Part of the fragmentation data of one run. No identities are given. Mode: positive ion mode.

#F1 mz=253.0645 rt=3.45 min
mass_to_charge=167.990 i=32,
mass_to_charge=190.055 i=33,
mass_to_charge=193.058 i=38,
mass_to_charge=199.013 i=47,
mass_to_charge=201.010 i=33,
mass_to_charge=216.995 i=33,
mass_to_charge=217.032 i=100,
mass_to_charge=235.050 i=52,
mass_to_charge=235.084 i=50,
mass_to_charge=251.080 i=36

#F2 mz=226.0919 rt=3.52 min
mass_to_charge=99.006 i=50,
mass_to_charge=101.003 i=39,
mass_to_charge=121.001 i=100,
mass_to_charge=137.033 i=43,
mass_to_charge=156.034 i=38,
mass_to_charge=157.037 i=39,
mass_to_charge=167.047 i=41,
mass_to_charge=174.005 i=42,
mass_to_charge=185.048 i=35,
mass_to_charge=197.028 i=43

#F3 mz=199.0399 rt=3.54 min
mass_to_charge=120.999 i=50,
mass_to_charge=123.001 i=42,
mass_to_charge=139.021 i=83,
mass_to_charge=139.039 i=28,
mass_to_charge=141.015 i=100,
mass_to_charge=157.029 i=89,
mass_to_charge=159.026 i=29,
mass_to_charge=161.036 i=30,
mass_to_charge=175.046 i=38,
mass_to_charge=177.060 i=27

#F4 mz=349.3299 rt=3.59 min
mass_to_charge=118.961 i=22,
mass_to_charge=141.030 i=17,
mass_to_charge=196.991 i=21,
mass_to_charge=228.042 i=21,
mass_to_charge=231.028 i=13,
mass_to_charge=252.040 i=14,
mass_to_charge=266.162 i=18,
mass_to_charge=266.942 i=17,
mass_to_charge=281.947 i=13,
mass_to_charge=349.333 i=100

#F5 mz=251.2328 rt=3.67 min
mass_to_charge=105.996 i=45,
mass_to_charge=126.036 i=55,
mass_to_charge=139.018 i=46,
mass_to_charge=155.986 i=50,
mass_to_charge=163.017 i=44,
mass_to_charge=165.077 i=42,
mass_to_charge=183.015 i=44,
mass_to_charge=189.039 i=52,
mass_to_charge=199.011 i=100,
mass_to_charge=237.035 i=45

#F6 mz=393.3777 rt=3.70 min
mass_to_charge=151.093 i=12,
mass_to_charge=203.146 i=11,
mass_to_charge=230.955 i=11,
mass_to_charge=239.207 i=11,
mass_to_charge=253.955 i=9,
mass_to_charge=283.045 i=11,
mass_to_charge=306.999 i=11,
mass_to_charge=328.971 i=17,
mass_to_charge=333.034 i=12,
mass_to_charge=393.378 i=100

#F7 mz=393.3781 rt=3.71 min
mass_to_charge=155.093 i=12,
mass_to_charge=164.143 i=12,
mass_to_charge=173.085 i=12,
mass_to_charge=193.861 i=12,
mass_to_charge=262.025 i=18,
mass_to_charge=281.186 i=11,
mass_to_charge=285.252 i=11,
mass_to_charge=310.325 i=18,
mass_to_charge=344.043 i=12,
mass_to_charge=393.375 i=100

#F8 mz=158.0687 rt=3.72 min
mass_to_charge=97.999 i=100,
mass_to_charge=116.016 i=41,
mass_to_charge=116.976 i=51,
mass_to_charge=117.021 i=41,
mass_to_charge=125.027 i=50,
mass_to_charge=128.114 i=34,
mass_to_charge=134.035 i=50,
mass_to_charge=137.994 i=44,
mass_to_charge=143.046 i=39,
mass_to_charge=145.151 i=42

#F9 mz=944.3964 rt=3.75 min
mass_to_charge=265.208 i=27,
mass_to_charge=281.336 i=47,
mass_to_charge=384.818 i=26,
mass_to_charge=464.992 i=22,
mass_to_charge=647.398 i=24,
mass_to_charge=710.581 i=34,
mass_to_charge=746.472 i=28,
mass_to_charge=749.150 i=37,
mass_to_charge=848.006 i=25,
mass_to_charge=944.401 i=100

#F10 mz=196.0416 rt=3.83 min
mass_to_charge=101.001 i=38,
mass_to_charge=102.989 i=32,
mass_to_charge=110.053 i=34,
mass_to_charge=135.000 i=59,
mass_to_charge=139.011 i=100,
mass_to_charge=153.013 i=37,
mass_to_charge=157.026 i=78,
mass_to_charge=158.029 i=36,
mass_to_charge=166.012 i=48,
mass_to_charge=175.064 i=39

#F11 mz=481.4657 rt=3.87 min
mass_to_charge=211.216 i=18,
mass_to_charge=272.992 i=18,
mass_to_charge=291.740 i=17,
mass_to_charge=373.043 i=18,
mass_to_charge=373.266 i=18,
mass_to_charge=393.654 i=21,
mass_to_charge=443.401 i=17,
mass_to_charge=446.950 i=18,
mass_to_charge=455.074 i=17,
mass_to_charge=481.468 i=100

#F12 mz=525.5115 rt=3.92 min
mass_to_charge=129.162 i=11,
mass_to_charge=133.114 i=14,
mass_to_charge=181.170 i=12,
mass_to_charge=184.134 i=13,
mass_to_charge=346.032 i=13,
mass_to_charge=409.017 i=16,
mass_to_charge=446.487 i=18,
mass_to_charge=465.022 i=13,
mass_to_charge=479.538 i=14,
mass_to_charge=525.508 i=100

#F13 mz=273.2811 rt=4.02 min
mass_to_charge=115.015 i=31,
mass_to_charge=125.082 i=31,
mass_to_charge=184.184 i=43,
mass_to_charge=185.195 i=54,
mass_to_charge=198.210 i=64,
mass_to_charge=199.217 i=44,
mass_to_charge=212.226 i=49,
mass_to_charge=217.032 i=53,
mass_to_charge=226.256 i=100,
mass_to_charge=271.299 i=75

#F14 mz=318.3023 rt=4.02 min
mass_to_charge=151.086 i=50,
mass_to_charge=153.160 i=52,
mass_to_charge=206.223 i=79,
mass_to_charge=217.185 i=44,
mass_to_charge=223.124 i=50,
mass_to_charge=231.997 i=49,
mass_to_charge=238.985 i=44,
mass_to_charge=265.104 i=51,
mass_to_charge=301.023 i=44,
mass_to_charge=316.328 i=100

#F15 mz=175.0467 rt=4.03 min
mass_to_charge=109.045 i=51,
mass_to_charge=117.028 i=43,
mass_to_charge=120.989 i=42,
mass_to_charge=123.000 i=61,
mass_to_charge=123.027 i=64,
mass_to_charge=134.995 i=43,
mass_to_charge=139.005 i=100,
mass_to_charge=142.152 i=46,
mass_to_charge=157.043 i=56,
mass_to_charge=175.047 i=96

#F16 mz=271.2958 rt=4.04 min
mass_to_charge=114.137 i=23,
mass_to_charge=145.106 i=26,
mass_to_charge=171.126 i=25,
mass_to_charge=185.197 i=100,
mass_to_charge=198.209 i=39,
mass_to_charge=198.234 i=23,
mass_to_charge=199.039 i=29,
mass_to_charge=226.254 i=50,
mass_to_charge=245.042 i=25,
mass_to_charge=271.295 i=47

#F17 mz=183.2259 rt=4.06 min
mass_to_charge=96.981 i=53,
mass_to_charge=97.998 i=50,
mass_to_charge=107.007 i=51,
mass_to_charge=116.016 i=52,
mass_to_charge=121.001 i=49,
mass_to_charge=134.034 i=100,
mass_to_charge=134.999 i=51,
mass_to_charge=141.013 i=56,
mass_to_charge=143.048 i=61,
mass_to_charge=175.063 i=50

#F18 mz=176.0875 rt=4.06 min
mass_to_charge=115.053 i=42,
mass_to_charge=116.981 i=43,
mass_to_charge=117.105 i=37,
mass_to_charge=121.002 i=37,
mass_to_charge=131.126 i=38,
mass_to_charge=139.007 i=72,
mass_to_charge=139.032 i=48,
mass_to_charge=140.163 i=39,
mass_to_charge=157.027 i=100,
mass_to_charge=169.044 i=45

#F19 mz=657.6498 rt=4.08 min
mass_to_charge=106.090 i=44,
mass_to_charge=349.365 i=35,
mass_to_charge=369.159 i=56,
mass_to_charge=377.083 i=46,
mass_to_charge=383.110 i=53,
mass_to_charge=414.389 i=79,
mass_to_charge=477.831 i=46,
mass_to_charge=537.047 i=42,
mass_to_charge=570.192 i=43,
mass_to_charge=657.647 i=100

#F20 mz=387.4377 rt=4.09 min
mass_to_charge=178.195 i=19,
mass_to_charge=205.218 i=100,
mass_to_charge=214.020 i=15,
mass_to_charge=249.015 i=18,
mass_to_charge=273.012 i=13,
mass_to_charge=277.218 i=13,
mass_to_charge=280.079 i=13,
mass_to_charge=296.327 i=15,
mass_to_charge=316.060 i=20,
mass_to_charge=320.221 i=13

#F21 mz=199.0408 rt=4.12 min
mass_to_charge=97.032 i=39,
mass_to_charge=121.005 i=46,
mass_to_charge=139.009 i=33,
mass_to_charge=139.022 i=46,
mass_to_charge=141.016 i=55,
mass_to_charge=157.029 i=59,
mass_to_charge=157.036 i=100,
mass_to_charge=158.029 i=39,
mass_to_charge=159.033 i=42,
mass_to_charge=175.058 i=35

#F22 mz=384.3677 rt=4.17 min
mass_to_charge=133.146 i=7,
mass_to_charge=156.203 i=7,
mass_to_charge=178.196 i=15,
mass_to_charge=183.226 i=17,
mass_to_charge=205.218 i=100,
mass_to_charge=284.117 i=6,
mass_to_charge=307.184 i=7,
mass_to_charge=330.102 i=8,
mass_to_charge=344.338 i=7,
mass_to_charge=384.366 i=20

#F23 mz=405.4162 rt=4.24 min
mass_to_charge=126.155 i=44,
mass_to_charge=210.087 i=51,
mass_to_charge=226.173 i=47,
mass_to_charge=240.215 i=47,
mass_to_charge=276.023 i=44,
mass_to_charge=294.999 i=39,
mass_to_charge=303.965 i=44,
mass_to_charge=311.234 i=40,
mass_to_charge=387.031 i=40,
mass_to_charge=405.421 i=100

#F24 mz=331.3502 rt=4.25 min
mass_to_charge=183.117 i=10,
mass_to_charge=192.967 i=10,
mass_to_charge=222.020 i=11,
mass_to_charge=232.989 i=10,
mass_to_charge=243.990 i=12,
mass_to_charge=244.972 i=11,
mass_to_charge=286.996 i=12,
mass_to_charge=305.018 i=10,
mass_to_charge=322.980 i=10,
mass_to_charge=331.351 i=100

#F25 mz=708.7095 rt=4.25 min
mass_to_charge=184.174 i=61,
mass_to_charge=509.502 i=61,
mass_to_charge=550.045 i=62,
mass_to_charge=571.695 i=86,
mass_to_charge=609.622 i=73,
mass_to_charge=610.585 i=61,
mass_to_charge=663.685 i=57,
mass_to_charge=664.667 i=61,
mass_to_charge=690.673 i=78,
mass_to_charge=708.720 i=100

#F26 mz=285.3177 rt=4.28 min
mass_to_charge=183.184 i=26,
mass_to_charge=184.193 i=38,
mass_to_charge=185.199 i=64,
mass_to_charge=198.210 i=66,
mass_to_charge=199.222 i=23,
mass_to_charge=212.235 i=35,
mass_to_charge=235.057 i=26,
mass_to_charge=240.274 i=43,
mass_to_charge=253.030 i=24,
mass_to_charge=285.317 i=100

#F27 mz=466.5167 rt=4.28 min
mass_to_charge=158.149 i=70,
mass_to_charge=158.184 i=66,
mass_to_charge=195.144 i=57,
mass_to_charge=201.252 i=67,
mass_to_charge=224.223 i=56,
mass_to_charge=253.312 i=62,
mass_to_charge=255.277 i=59,
mass_to_charge=367.222 i=57,
mass_to_charge=412.464 i=100,
mass_to_charge=413.462 i=62

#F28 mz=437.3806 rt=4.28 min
mass_to_charge=212.993 i=82,
mass_to_charge=264.748 i=84,
mass_to_charge=308.046 i=100,
mass_to_charge=318.190 i=80,
mass_to_charge=330.044 i=86,
mass_to_charge=352.994 i=98,
mass_to_charge=361.402 i=84,
mass_to_charge=371.077 i=76,
mass_to_charge=388.328 i=84,
mass_to_charge=395.369 i=82

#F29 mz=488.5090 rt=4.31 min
mass_to_charge=189.118 i=41,
mass_to_charge=203.132 i=43,
mass_to_charge=239.222 i=42,
mass_to_charge=294.091 i=47,
mass_to_charge=296.279 i=41,
mass_to_charge=367.085 i=42,
mass_to_charge=413.440 i=44,
mass_to_charge=430.040 i=42,
mass_to_charge=456.158 i=45,
mass_to_charge=488.505 i=100

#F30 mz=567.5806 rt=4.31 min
mass_to_charge=130.157 i=25,
mass_to_charge=330.293 i=21,
mass_to_charge=395.025 i=25,
mass_to_charge=410.141 i=28,
mass_to_charge=422.029 i=27,
mass_to_charge=479.220 i=34,
mass_to_charge=495.053 i=27,
mass_to_charge=517.082 i=22,
mass_to_charge=564.631 i=29,
mass_to_charge=567.580 i=100

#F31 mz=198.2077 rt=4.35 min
mass_to_charge=89.054 i=44,
mass_to_charge=108.142 i=48,
mass_to_charge=117.997 i=53,
mass_to_charge=120.086 i=45,
mass_to_charge=141.018 i=43,
mass_to_charge=157.032 i=83,
mass_to_charge=167.011 i=51,
mass_to_charge=175.046 i=100,
mass_to_charge=175.063 i=46,
mass_to_charge=191.141 i=47

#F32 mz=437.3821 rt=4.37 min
mass_to_charge=164.988 i=39,
mass_to_charge=239.105 i=43,
mass_to_charge=312.989 i=47,
mass_to_charge=318.030 i=48,
mass_to_charge=318.943 i=44,
mass_to_charge=347.088 i=39,
mass_to_charge=354.203 i=44,
mass_to_charge=379.006 i=44,
mass_to_charge=427.267 i=40,
mass_to_charge=437.376 i=100

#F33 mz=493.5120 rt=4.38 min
mass_to_charge=121.155 i=34,
mass_to_charge=133.139 i=35,
mass_to_charge=175.191 i=34,
mass_to_charge=245.092 i=33,
mass_to_charge=274.966 i=39,
mass_to_charge=296.993 i=34,
mass_to_charge=350.012 i=31,
mass_to_charge=399.075 i=36,
mass_to_charge=461.329 i=36,
mass_to_charge=493.511 i=100

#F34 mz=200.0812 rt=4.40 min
mass_to_charge=107.034 i=51,
mass_to_charge=116.004 i=51,
mass_to_charge=121.003 i=66,
mass_to_charge=139.002 i=65,
mass_to_charge=139.024 i=87,
mass_to_charge=152.976 i=51,
mass_to_charge=154.179 i=52,
mass_to_charge=157.027 i=96,
mass_to_charge=159.037 i=100,
mass_to_charge=177.054 i=52

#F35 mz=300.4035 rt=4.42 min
mass_to_charge=110.049 i=49,
mass_to_charge=185.121 i=44,
mass_to_charge=187.188 i=43,
mass_to_charge=210.182 i=46,
mass_to_charge=214.997 i=54,
mass_to_charge=227.036 i=44,
mass_to_charge=232.015 i=55,
mass_to_charge=252.739 i=100,
mass_to_charge=264.848 i=47,
mass_to_charge=270.027 i=60

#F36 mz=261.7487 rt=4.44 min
mass_to_charge=132.974 i=72,
mass_to_charge=135.002 i=80,
mass_to_charge=146.122 i=80,
mass_to_charge=152.039 i=88,
mass_to_charge=154.983 i=100,
mass_to_charge=160.158 i=98,
mass_to_charge=173.014 i=96,
mass_to_charge=195.021 i=74,
mass_to_charge=195.998 i=74,
mass_to_charge=219.028 i=74

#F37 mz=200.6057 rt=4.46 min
mass_to_charge=95.126 i=30,
mass_to_charge=134.011 i=26,
mass_to_charge=141.017 i=100,
mass_to_charge=145.139 i=31,
mass_to_charge=159.036 i=36,
mass_to_charge=164.998 i=31,
mass_to_charge=165.156 i=27,
mass_to_charge=175.061 i=31,
mass_to_charge=177.060 i=28,
mass_to_charge=193.204 i=38

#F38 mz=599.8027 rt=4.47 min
mass_to_charge=265.240 i=17,
mass_to_charge=297.116 i=13,
mass_to_charge=414.506 i=17,
mass_to_charge=426.013 i=20,
mass_to_charge=428.070 i=16,
mass_to_charge=437.373 i=14,
mass_to_charge=478.345 i=14,
mass_to_charge=505.976 i=18,
mass_to_charge=522.192 i=20,
mass_to_charge=599.805 i=100

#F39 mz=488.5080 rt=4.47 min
mass_to_charge=185.205 i=45,
mass_to_charge=221.039 i=52,
mass_to_charge=357.007 i=39,
mass_to_charge=369.052 i=45,
mass_to_charge=372.063 i=40,
mass_to_charge=427.028 i=45,
mass_to_charge=445.491 i=47,
mass_to_charge=471.431 i=40,
mass_to_charge=486.477 i=40,
mass_to_charge=488.504 i=100

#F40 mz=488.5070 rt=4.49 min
mass_to_charge=163.106 i=36,
mass_to_charge=296.208 i=37,
mass_to_charge=297.010 i=34,
mass_to_charge=346.258 i=46,
mass_to_charge=370.970 i=34,
mass_to_charge=379.976 i=46,
mass_to_charge=383.121 i=34,
mass_to_charge=434.203 i=42,
mass_to_charge=486.463 i=35,
mass_to_charge=488.507 i=100

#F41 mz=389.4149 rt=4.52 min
mass_to_charge=113.106 i=11,
mass_to_charge=153.089 i=12,
mass_to_charge=191.190 i=13,
mass_to_charge=217.121 i=12,
mass_to_charge=254.298 i=11,
mass_to_charge=271.003 i=14,
mass_to_charge=279.316 i=11,
mass_to_charge=333.285 i=11,
mass_to_charge=348.019 i=11,
mass_to_charge=389.418 i=100

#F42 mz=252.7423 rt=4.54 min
mass_to_charge=152.123 i=30,
mass_to_charge=153.018 i=34,
mass_to_charge=187.079 i=31,
mass_to_charge=187.978 i=36,
mass_to_charge=199.010 i=30,
mass_to_charge=230.178 i=31,
mass_to_charge=230.734 i=36,
mass_to_charge=235.048 i=100,
mass_to_charge=235.072 i=31,
mass_to_charge=236.062 i=34

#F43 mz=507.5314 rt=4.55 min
mass_to_charge=136.058 i=55,
mass_to_charge=289.294 i=49,
mass_to_charge=337.126 i=55,
mass_to_charge=348.989 i=55,
mass_to_charge=391.445 i=46,
mass_to_charge=407.220 i=52,
mass_to_charge=418.715 i=50,
mass_to_charge=422.851 i=49,
mass_to_charge=427.996 i=46,
mass_to_charge=507.533 i=100

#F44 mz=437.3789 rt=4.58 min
mass_to_charge=164.064 i=18,
mass_to_charge=222.991 i=21,
mass_to_charge=303.244 i=30,
mass_to_charge=325.047 i=19,
mass_to_charge=343.043 i=20,
mass_to_charge=346.061 i=22,
mass_to_charge=349.019 i=21,
mass_to_charge=353.342 i=19,
mass_to_charge=429.034 i=21,
mass_to_charge=437.381 i=100

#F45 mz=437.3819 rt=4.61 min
mass_to_charge=253.027 i=25,
mass_to_charge=290.955 i=32,
mass_to_charge=318.801 i=23,
mass_to_charge=350.713 i=27,
mass_to_charge=353.047 i=31,
mass_to_charge=369.040 i=24,
mass_to_charge=372.985 i=25,
mass_to_charge=377.392 i=28,
mass_to_charge=393.393 i=27,
mass_to_charge=437.380 i=100

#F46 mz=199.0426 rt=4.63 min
mass_to_charge=96.975 i=31,
mass_to_charge=121.991 i=36,
mass_to_charge=123.002 i=34,
mass_to_charge=142.010 i=35,
mass_to_charge=157.027 i=39,
mass_to_charge=157.043 i=100,
mass_to_charge=158.033 i=35,
mass_to_charge=159.034 i=37,
mass_to_charge=175.055 i=35,
mass_to_charge=178.056 i=31

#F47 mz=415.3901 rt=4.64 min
mass_to_charge=119.135 i=100,
mass_to_charge=120.139 i=45,
mass_to_charge=147.185 i=39,
mass_to_charge=162.077 i=36,
mass_to_charge=171.189 i=41,
mass_to_charge=201.255 i=42,
mass_to_charge=235.231 i=36,
mass_to_charge=344.763 i=53,
mass_to_charge=353.769 i=55,
mass_to_charge=358.358 i=45

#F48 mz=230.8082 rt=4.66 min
mass_to_charge=103.013 i=96,
mass_to_charge=103.102 i=82,
mass_to_charge=116.012 i=90,
mass_to_charge=118.003 i=96,
mass_to_charge=137.012 i=92,
mass_to_charge=159.182 i=82,
mass_to_charge=193.208 i=82,
mass_to_charge=201.049 i=88,
mass_to_charge=209.038 i=88,
mass_to_charge=209.234 i=100

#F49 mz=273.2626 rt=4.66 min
mass_to_charge=155.058 i=55,
mass_to_charge=155.145 i=51,
mass_to_charge=158.174 i=50,
mass_to_charge=159.145 i=50,
mass_to_charge=213.214 i=51,
mass_to_charge=219.196 i=54,
mass_to_charge=227.189 i=48,
mass_to_charge=229.032 i=69,
mass_to_charge=243.729 i=100,
mass_to_charge=261.110 i=51

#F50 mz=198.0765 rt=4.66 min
mass_to_charge=121.002 i=57,
mass_to_charge=123.001 i=73,
mass_to_charge=139.022 i=100,
mass_to_charge=151.164 i=39,
mass_to_charge=153.020 i=38,
mass_to_charge=157.029 i=40,
mass_to_charge=164.125 i=38,
mass_to_charge=172.175 i=36,
mass_to_charge=175.041 i=58,
mass_to_charge=177.128 i=41

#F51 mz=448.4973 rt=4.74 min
mass_to_charge=133.158 i=74,
mass_to_charge=144.158 i=57,
mass_to_charge=149.150 i=70,
mass_to_charge=185.213 i=61,
mass_to_charge=199.230 i=100,
mass_to_charge=209.219 i=73,
mass_to_charge=229.270 i=60,
mass_to_charge=231.200 i=63,
mass_to_charge=255.067 i=59,
mass_to_charge=350.981 i=64

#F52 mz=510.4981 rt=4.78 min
mass_to_charge=235.228 i=25,
mass_to_charge=276.258 i=31,
mass_to_charge=286.157 i=26,
mass_to_charge=304.268 i=25,
mass_to_charge=310.290 i=23,
mass_to_charge=365.036 i=32,
mass_to_charge=449.440 i=24,
mass_to_charge=455.270 i=25,
mass_to_charge=510.495 i=100,
mass_to_charge=510.500 i=75

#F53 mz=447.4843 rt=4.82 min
mass_to_charge=117.116 i=8,
mass_to_charge=122.123 i=8,
mass_to_charge=131.142 i=8,
mass_to_charge=189.238 i=8,
mass_to_charge=227.245 i=8,
mass_to_charge=273.970 i=8,
mass_to_charge=337.395 i=10,
mass_to_charge=338.405 i=12,
mass_to_charge=412.462 i=11,
mass_to_charge=447.485 i=100

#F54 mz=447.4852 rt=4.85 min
mass_to_charge=135.140 i=6,
mass_to_charge=161.208 i=6,
mass_to_charge=241.293 i=6,
mass_to_charge=279.276 i=7,
mass_to_charge=281.974 i=6,
mass_to_charge=327.200 i=6,
mass_to_charge=331.684 i=7,
mass_to_charge=371.004 i=6,
mass_to_charge=384.974 i=7,
mass_to_charge=447.485 i=100

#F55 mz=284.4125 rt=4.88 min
mass_to_charge=97.069 i=13,
mass_to_charge=142.076 i=13,
mass_to_charge=179.182 i=13,
mass_to_charge=184.190 i=100,
mass_to_charge=185.194 i=13,
mass_to_charge=186.205 i=21,
mass_to_charge=201.987 i=12,
mass_to_charge=222.747 i=18,
mass_to_charge=226.036 i=20,
mass_to_charge=268.332 i=12

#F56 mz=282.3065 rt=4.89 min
mass_to_charge=111.055 i=17,
mass_to_charge=120.132 i=22,
mass_to_charge=135.171 i=18,
mass_to_charge=169.156 i=17,
mass_to_charge=171.178 i=18,
mass_to_charge=184.189 i=100,
mass_to_charge=185.193 i=24,
mass_to_charge=186.206 i=21,
mass_to_charge=210.216 i=37,
mass_to_charge=282.305 i=21

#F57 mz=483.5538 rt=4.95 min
mass_to_charge=186.217 i=43,
mass_to_charge=227.238 i=42,
mass_to_charge=300.195 i=38,
mass_to_charge=312.742 i=45,
mass_to_charge=321.272 i=42,
mass_to_charge=337.396 i=80,
mass_to_charge=399.063 i=37,
mass_to_charge=412.461 i=85,
mass_to_charge=413.465 i=100,
mass_to_charge=418.740 i=40

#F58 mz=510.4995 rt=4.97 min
mass_to_charge=196.177 i=38,
mass_to_charge=298.304 i=50,
mass_to_charge=318.982 i=46,
mass_to_charge=322.033 i=38,
mass_to_charge=339.821 i=38,
mass_to_charge=353.032 i=40,
mass_to_charge=367.009 i=39,
mass_to_charge=451.219 i=40,
mass_to_charge=474.465 i=49,
mass_to_charge=510.502 i=100

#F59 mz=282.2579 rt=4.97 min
mass_to_charge=95.124 i=100,
mass_to_charge=101.990 i=57,
mass_to_charge=174.205 i=53,
mass_to_charge=182.189 i=53,
mass_to_charge=184.118 i=54,
mass_to_charge=195.990 i=52,
mass_to_charge=197.201 i=54,
mass_to_charge=209.182 i=56,
mass_to_charge=224.234 i=56,
mass_to_charge=224.993 i=58

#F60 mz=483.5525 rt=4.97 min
mass_to_charge=213.253 i=83,
mass_to_charge=227.242 i=54,
mass_to_charge=291.169 i=54,
mass_to_charge=299.257 i=52,
mass_to_charge=316.966 i=59,
mass_to_charge=337.395 i=63,
mass_to_charge=340.085 i=53,
mass_to_charge=374.740 i=62,
mass_to_charge=412.462 i=100,
mass_to_charge=439.316 i=53

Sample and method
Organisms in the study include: Acropora, Porites
Acquired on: maXis
Study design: Coral holobionts on remote reef islands were sampled along transects across the interface with competing algae or other corals. Samples A to E run from coral, through the interaction zone, into the competitor. The study tests how self versus non-self interactions change the coral metabolome.
Run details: material: coral or algae tissue disc; setting: Vostok island; extract: 70% methanol; transect sample: C; method: maXis qTOF positive mode
Data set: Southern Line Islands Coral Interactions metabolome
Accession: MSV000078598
